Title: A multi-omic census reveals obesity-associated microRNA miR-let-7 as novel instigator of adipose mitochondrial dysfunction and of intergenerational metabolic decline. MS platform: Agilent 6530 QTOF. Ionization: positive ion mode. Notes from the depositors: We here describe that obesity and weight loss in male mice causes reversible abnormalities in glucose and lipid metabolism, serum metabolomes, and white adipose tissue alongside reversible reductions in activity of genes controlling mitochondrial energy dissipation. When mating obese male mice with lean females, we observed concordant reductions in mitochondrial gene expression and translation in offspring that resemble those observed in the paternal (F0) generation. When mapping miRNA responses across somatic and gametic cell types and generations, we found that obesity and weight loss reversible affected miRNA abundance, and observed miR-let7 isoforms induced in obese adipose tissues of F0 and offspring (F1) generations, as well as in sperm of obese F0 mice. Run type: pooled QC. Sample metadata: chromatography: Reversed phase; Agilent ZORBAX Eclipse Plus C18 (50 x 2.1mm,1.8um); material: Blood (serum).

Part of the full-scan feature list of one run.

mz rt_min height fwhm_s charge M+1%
196.152 2.56 1.2e3 3 - -
113.964 2.56 8.6e2 5 - -
205.018 2.56 6.9e2 2 - -
235.047 2.56 2.8e3 4 - -
45.034 2.56 1.7e3 3 - -
169.125 2.56 1.5e3 2 - -
95.027 2.57 8.0e2 4 - -
109.944 2.58 7.2e2 6 - -
127.037 2.59 8.3e2 6 - -
169.047 2.60 1.6e3 4 - -
130.967 2.60 1.2e3 18 - -
159.969 2.60 8.5e2 7 - -
116.072 2.61 8.1e2 7 - -
142.053 2.61 7.7e2 7 - -
230.101 2.62 9.2e2 3 - -
159.966 2.62 7.1e2 5 - -
145.048 2.63 2.2e3 36 - -
223.993 2.63 9.5e2 2 - -
121.140 2.64 3.8e3 8 - -
156.044 2.64 1.5e3 4 - -
207.987 2.64 9.3e2 10 - -
152.024 2.64 8.2e2 4 - -
140.068 2.65 3.3e3 5 1 10
90.510 2.65 1.1e3 6 - -
138.962 2.65 6.9e2 5 - -
136.051 2.66 1.7e3 4 - -
203.053 2.66 1.4e3 5 - -
183.986 2.66 1.0e3 6 - -
146.072 2.66 9.6e2 6 - -
101.079 2.66 9.5e2 4 - -
68.994 2.66 7.6e2 12 - -
108.960 2.67 8.0e2 4 - -
180.990 2.68 1.1e3 17 - -
223.989 2.68 1.1e3 6 - -
61.038 2.68 9.8e2 13 - -
116.068 2.70 8.3e2 3 - -
182.089 2.70 7.6e2 9 - -
417.118 2.70 3.4e3 8 1 28
102.090 2.70 8.7e2 4 - -
328.195 2.70 7.9e2 2 - -
84.081 2.71 3.8e3 4 1 8
43.055 2.71 3.2e3 5 - -
154.968 2.71 1.2e3 3 - -
148.074 2.71 9.0e2 2 - -
277.026 2.71 8.2e2 4 - -
42.035 2.71 2.3e3 6 - -
327.191 2.71 1.9e3 4 - -
61.065 2.71 1.8e3 5 - -
122.964 2.72 1.8e3 15 - -
159.067 2.72 1.4e3 3 - -
115.056 2.72 1.2e3 5 - -
184.986 2.72 9.2e2 14 - -
239.024 2.72 8.6e2 7 - -
416.123 2.72 2.2e3 7 - -
221.093 2.72 1.6e3 5 - -
139.963 2.72 1.2e3 8 - -
117.056 2.72 1.2e3 5 - -
199.084 2.72 1.1e3 4 - -
193.097 2.72 1.1e3 4 - -
290.161 2.73 3.2e3 6 - -
207.985 2.73 8.7e2 5 - -
184.983 2.73 7.7e2 4 - -
123.056 2.73 7.1e2 2 - -
142.961 2.73 1.2e3 17 - -
98.984 2.75 2.5e3 16 - -
197.998 2.75 1.2e3 8 - -
351.184 2.75 9.6e2 3 - -
154.970 2.75 1.5e3 4 - -
179.112 2.75 7.2e2 3 - -
257.965 2.75 7.0e2 3 - -
147.074 2.76 8.3e2 16 - -
239.027 2.76 7.3e2 3 - -
97.969 2.77 3.0e3 83 - -
207.989 2.77 7.3e2 4 - -
186.076 2.78 9.4e2 5 - -
230.099 2.78 7.2e2 3 - -
61.039 2.78 1.1e3 8 - -
109.076 2.79 1.1e3 8 - -
204.085 2.79 8.2e2 4 - -
196.136 2.79 7.8e2 4 - -
154.968 2.80 1.4e3 9 - -
127.039 2.81 8.1e2 4 - -
144.060 2.83 9.0e2 3 - -
174.953 2.83 7.7e2 7 - -
83.061 2.83 7.4e2 11 - -
151.094 2.84 8.9e2 8 - -
417.114 2.85 8.0e2 1 - -
195.994 2.86 1.5e3 25 - -
142.964 2.86 1.2e3 8 - -
178.119 2.87 1.6e3 5 - -
194.117 2.87 1.1e3 29 - -
340.161 2.88 9.3e2 5 - -
61.008 2.89 2.7e3 71 - -
142.959 2.89 1.1e3 5 - -
186.078 2.89 1.0e3 6 - -
223.104 2.89 7.6e2 5 - -
224.127 2.91 1.2e3 20 - -
116.070 2.91 8.2e2 11 - -
227.995 2.91 2.8e3 3 1 16
195.994 2.91 1.3e3 28 - -
